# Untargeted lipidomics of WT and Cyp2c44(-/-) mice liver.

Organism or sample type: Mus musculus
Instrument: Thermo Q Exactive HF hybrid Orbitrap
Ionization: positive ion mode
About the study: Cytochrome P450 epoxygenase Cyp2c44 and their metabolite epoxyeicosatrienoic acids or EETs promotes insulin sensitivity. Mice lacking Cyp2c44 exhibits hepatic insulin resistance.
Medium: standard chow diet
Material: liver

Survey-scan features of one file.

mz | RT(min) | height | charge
452.2764 | 4.23 | 9.2e6 | 1
558.2947 | 4.23 | 3.4e6 | 1
1061.6543 | 4.23 | 1.5e6 | 1
971.6101 | 4.23 | 1.3e6 | 1
1051.1583 | 4.23 | 9.7e5 | -
520.1228 | 4.25 | 2.8e6 | -
520.5666 | 4.25 | 2.1e6 | -
520.5433 | 4.25 | 1.1e6 | -
502.3275 | 4.25 | 1.1e6 | -
384.3467 | 4.27 | 1.1e6 | 1
1559.6433 | 4.27 | 1.0e6 | -
1559.8418 | 4.27 | 9.5e5 | -
1027.5791 | 4.29 | 7.6e6 | 1
303.2316 | 4.29 | 6.1e6 | 1
1051.5788 | 4.29 | 6.1e6 | 1
361.2732 | 4.29 | 2.3e6 | 1
520.2658 | 4.29 | 1.9e6 | -
498.3137 | 4.29 | 1.1e6 | 1
1299.8704 | 4.29 | 9.4e5 | 2
442.3521 | 4.31 | 2.8e6 | 1
1003.5787 | 4.31 | 2.4e6 | 1
548.2727 | 4.32 | 1.2e6 | 1
390.3363 | 4.32 | 1.0e6 | -
414.3362 | 4.36 | 9.7e6 | 1
458.3837 | 4.36 | 1.5e6 | 1
592.3370 | 4.36 | 1.5e6 | -
1069.6246 | 4.36 | 1.4e6 | 1
566.3214 | 4.38 | 6.6e6 | 1
1087.6716 | 4.38 | 2.6e6 | 1
582.2952 | 4.38 | 1.7e6 | 1
1113.6875 | 4.38 | 1.1e6 | -
955.5790 | 4.40 | 1.1e6 | -
367.2838 | 4.41 | 1.2e6 | 1
500.2738 | 4.41 | 1.1e6 | -
321.2788 | 4.43 | 9.7e5 | -
332.3312 | 4.45 | 3.2e6 | 1
498.3144 | 4.47 | 1.2e6 | 1
281.2474 | 4.49 | 1.2e6 | -
524.2734 | 4.49 | 1.0e6 | -
1003.5790 | 4.50 | 1.4e6 | -
1047.6412 | 4.50 | 1.1e6 | -
1021.6258 | 4.52 | 6.2e6 | 1
558.2950 | 4.52 | 3.6e6 | 1
520.1202 | 4.52 | 1.5e6 | -
285.2211 | 4.54 | 8.3e6 | 1
390.3361 | 4.54 | 6.3e6 | 1
508.3393 | 4.56 | 4.7e6 | 1
369.2997 | 4.56 | 3.8e6 | 1
386.3263 | 4.56 | 1.8e6 | 1
372.2289 | 4.59 | 1.1e6 | -
282.2792 | 4.61 | 6.5e6 | 1
498.2831 | 4.61 | 9.8e5 | 1
506.2532 | 4.63 | 2.5e6 | -
436.2538 | 4.63 | 1.2e6 | -
362.2691 | 4.65 | 6.3e6 | 1
500.2735 | 4.65 | 1.2e6 | -
345.2424 | 4.65 | 1.0e6 | -
486.3786 | 4.65 | 1.0e6 | 1
604.3605 | 4.67 | 1.3e6 | 1
425.2142 | 4.67 | 1.1e6 | -
412.3417 | 4.68 | 2.7e6 | 1
420.2590 | 4.68 | 2.0e6 | 1
1023.6419 | 4.68 | 1.3e6 | -
528.3080 | 4.70 | 8.1e6 | 1
568.3371 | 4.70 | 7.1e6 | 1
1091.7027 | 4.70 | 4.3e6 | 1
416.3520 | 4.70 | 1.9e6 | 1
440.2766 | 4.70 | 1.7e6 | 1
584.3104 | 4.70 | 1.6e6 | -
395.3156 | 4.72 | 9.9e5 | -
301.2162 | 4.72 | 9.4e5 | -
328.3211 | 4.74 | 1.5e6 | -
450.3574 | 4.79 | 1.4e6 | -
297.2791 | 4.81 | 2.5e6 | 1
314.3055 | 4.81 | 1.5e6 | 1
470.3836 | 4.81 | 1.4e6 | 1
383.3632 | 4.81 | 1.3e6 | -
438.3574 | 4.83 | 2.1e6 | -
596.3713 | 4.85 | 4.3e6 | 1
330.3369 | 4.85 | 3.0e6 | 1
426.3574 | 4.85 | 1.9e6 | 1
302.3055 | 4.85 | 9.5e5 | -
326.3784 | 4.87 | 1.3e6 | -
299.2582 | 4.89 | 2.4e6 | 1
383.3157 | 4.89 | 1.2e6 | -
534.3551 | 4.89 | 1.0e6 | 1
440.3731 | 4.91 | 2.5e6 | 1
306.2640 | 4.91 | 2.5e6 | -
289.2374 | 4.91 | 2.4e6 | -
367.3207 | 4.91 | 1.4e6 | 1
508.3037 | 4.91 | 1.2e6 | -
414.3576 | 4.92 | 9.5e6 | 1
284.3313 | 4.92 | 7.0e6 | 1
528.3082 | 4.92 | 5.4e6 | 1
354.3366 | 4.92 | 4.4e6 | 1
397.3310 | 4.92 | 4.1e6 | 1
317.2476 | 4.92 | 1.7e6 | 1
419.3134 | 4.92 | 1.7e6 | -
456.3677 | 4.92 | 1.1e6 | -
229.1951 | 4.92 | 1.1e6 | -
485.2875 | 4.92 | 9.9e5 | -
568.3373 | 4.94 | 2.6e6 | 1
309.2788 | 4.96 | 6.9e6 | 1
466.2923 | 4.96 | 3.2e6 | 1
1041.6885 | 4.96 | 1.7e6 | -
518.3206 | 4.98 | 6.3e6 | 1
991.6730 | 4.98 | 5.1e6 | 1
570.3555 | 4.98 | 5.1e6 | 1
351.3256 | 4.98 | 3.9e6 | 1
372.3107 | 4.98 | 2.6e6 | 1
534.2946 | 4.98 | 1.8e6 | -
369.3362 | 4.98 | 1.7e6 | -
392.3521 | 5.00 | 5.8e6 | 1
390.2670 | 5.00 | 3.7e6 | -
407.2935 | 5.00 | 2.6e6 | -
424.3414 | 5.00 | 1.8e6 | 1
506.3594 | 5.00 | 1.5e6 | 1
317.2110 | 5.00 | 1.0e6 | -
430.3526 | 5.01 | 1.3e6 | 1
740.4356 | 5.03 | 1.6e6 | 1
596.3717 | 5.03 | 1.5e6 | -
754.4517 | 5.03 | 1.5e6 | 1
444.3681 | 5.05 | 1.2e6 | 1
504.3080 | 5.07 | 9.2e6 | 1
528.3081 | 5.09 | 2.5e6 | 1
666.3988 | 5.09 | 1.0e6 | 1
302.3055 | 5.10 | 8.1e6 | 1
202.2162 | 5.10 | 2.8e6 | -
394.2777 | 5.10 | 1.7e6 | 1
303.2320 | 5.12 | 6.1e6 | 1
256.2272 | 5.12 | 4.3e6 | -
408.3236 | 5.12 | 2.5e6 | -
314.2689 | 5.12 | 2.0e6 | -
367.3206 | 5.12 | 1.7e6 | -
534.3550 | 5.12 | 9.8e5 | 1
384.3470 | 5.14 | 7.7e6 | 1
313.2736 | 5.14 | 1.7e6 | -
698.3888 | 5.14 | 1.2e6 | 1
618.3946 | 5.16 | 2.5e6 | -
333.2763 | 5.16 | 1.7e6 | -
636.3871 | 5.16 | 1.5e6 | 1
528.3911 | 5.16 | 1.5e6 | -
484.3992 | 5.16 | 1.3e6 | -
316.2845 | 5.16 | 1.2e6 | -
367.2606 | 5.16 | 1.2e6 | -
317.2474 | 5.16 | 1.1e6 | -
975.6418 | 5.16 | 1.1e6 | 1
622.3726 | 5.16 | 9.9e5 | -
544.3361 | 5.18 | 9.7e6 | 1
596.3553 | 5.18 | 3.1e6 | -
402.3573 | 5.18 | 2.7e6 | 1
560.3111 | 5.18 | 2.5e6 | -
372.2890 | 5.20 | 3.0e6 | -
522.1314 | 5.20 | 1.5e6 | -
610.3716 | 5.21 | 1.9e6 | -
496.1357 | 5.24 | 7.1e6 | 1
499.0856 | 5.24 | 4.4e6 | -
1487.0001 | 5.24 | 3.5e6 | 1
921.6927 | 5.24 | 3.2e6 | 1
247.9134 | 5.24 | 1.8e6 | 2
494.5886 | 5.24 | 1.6e6 | -
300.9914 | 5.24 | 1.2e6 | -
494.6087 | 5.24 | 1.2e6 | -
500.0980 | 5.24 | 1.2e6 | -
247.9217 | 5.24 | 1.1e6 | -
248.1643 | 5.24 | 9.6e5 | -
493.5922 | 5.26 | 6.0e6 | -
499.1078 | 5.26 | 5.4e6 | -
493.6145 | 5.26 | 4.4e6 | -
970.6296 | 5.26 | 1.7e6 | -
500.1191 | 5.26 | 1.4e6 | -
492.3242 | 5.27 | 6.0e6 | 1
496.5516 | 5.27 | 4.5e6 | 1
475.2955 | 5.27 | 1.1e6 | -
496.2719 | 5.29 | 3.7e6 | -
530.3232 | 5.29 | 3.1e6 | 1
1013.6545 | 5.29 | 3.0e6 | 1
496.4171 | 5.29 | 2.1e6 | -
690.3693 | 5.29 | 1.0e6 | -
534.2942 | 5.31 | 7.3e6 | -
1075.6929 | 5.31 | 3.6e6 | 1
316.2842 | 5.31 | 9.7e5 | -
602.3425 | 5.33 | 4.9e6 | -
341.3048 | 5.33 | 1.8e6 | -
487.3528 | 5.33 | 1.6e6 | -
416.3366 | 5.33 | 1.3e6 | -
426.3911 | 5.33 | 1.2e6 | -
203.2232 | 5.33 | 1.2e6 | -
358.3310 | 5.33 | 9.4e5 | -
311.2941 | 5.34 | 5.4e6 | -
572.3706 | 5.34 | 3.8e6 | 1
980.6230 | 5.34 | 3.6e6 | 1
584.3553 | 5.34 | 1.8e6 | -
523.2452 | 5.34 | 1.8e6 | -
690.3968 | 5.34 | 1.3e6 | -
388.3420 | 5.34 | 1.2e6 | -
674.4042 | 5.34 | 1.1e6 | 1
704.4135 | 5.34 | 9.6e5 | -
682.4296 | 5.36 | 9.7e6 | 1
949.6255 | 5.36 | 5.9e6 | 1
